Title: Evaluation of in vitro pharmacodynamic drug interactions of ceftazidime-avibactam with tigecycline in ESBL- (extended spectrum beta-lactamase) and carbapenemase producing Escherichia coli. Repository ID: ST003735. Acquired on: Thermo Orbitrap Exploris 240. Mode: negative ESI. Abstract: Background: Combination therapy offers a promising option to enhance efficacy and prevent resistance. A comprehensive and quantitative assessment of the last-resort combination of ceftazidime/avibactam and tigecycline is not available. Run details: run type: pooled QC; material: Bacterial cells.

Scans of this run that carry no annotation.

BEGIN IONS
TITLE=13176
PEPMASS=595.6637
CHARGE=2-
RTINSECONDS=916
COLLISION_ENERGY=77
158.926 100
603.268 64
788.332 56
442.192 53
361.337 50
333.873 48
192.675 45
END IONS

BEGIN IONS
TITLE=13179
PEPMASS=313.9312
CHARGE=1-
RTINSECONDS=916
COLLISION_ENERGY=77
61.988 100
96.957 13
111.877 12
247.038 12
50.066 12
125.920 11
END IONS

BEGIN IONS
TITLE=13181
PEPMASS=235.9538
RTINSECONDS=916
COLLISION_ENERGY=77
59.014 100
195.012 60
69.089 50
161.922 47
END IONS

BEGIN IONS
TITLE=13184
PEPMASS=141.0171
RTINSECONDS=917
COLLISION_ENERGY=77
59.014 100
END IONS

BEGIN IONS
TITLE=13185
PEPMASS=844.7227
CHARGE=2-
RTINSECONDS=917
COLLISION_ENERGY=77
734.693 100
794.714 67
152.997 49
1546.854 23
336.809 22
345.292 20
174.942 19
417.387 19
END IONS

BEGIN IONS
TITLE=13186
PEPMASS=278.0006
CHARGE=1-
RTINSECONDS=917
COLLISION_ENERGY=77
61.989 100
177.889 68
70.057 67
118.879 61
178.115 55
END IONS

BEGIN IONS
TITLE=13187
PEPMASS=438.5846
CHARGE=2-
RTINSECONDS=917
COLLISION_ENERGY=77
128.035 100
108.693 90
158.927 89
238.721 89
172.202 86
209.706 76
134.526 67
END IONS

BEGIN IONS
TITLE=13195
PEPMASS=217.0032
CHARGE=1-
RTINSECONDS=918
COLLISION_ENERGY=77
59.014 100
174.993 49
54.589 9
57.942 8
121.786 8
137.806 8
74.775 8
177.580 8
102.315 7
END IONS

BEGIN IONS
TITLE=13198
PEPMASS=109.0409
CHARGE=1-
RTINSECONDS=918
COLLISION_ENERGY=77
67.030 100
109.041 77
75.578 41
46.738 39
46.700 39
83.281 38
END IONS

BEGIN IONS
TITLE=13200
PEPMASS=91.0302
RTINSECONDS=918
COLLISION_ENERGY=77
91.030 100
50.004 27
80.036 17
END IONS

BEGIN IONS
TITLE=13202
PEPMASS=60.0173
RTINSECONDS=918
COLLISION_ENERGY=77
60.017 100
END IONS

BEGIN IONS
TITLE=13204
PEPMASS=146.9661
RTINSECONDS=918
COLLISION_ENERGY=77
61.988 100
45.994 4
96.947 3
50.917 2
END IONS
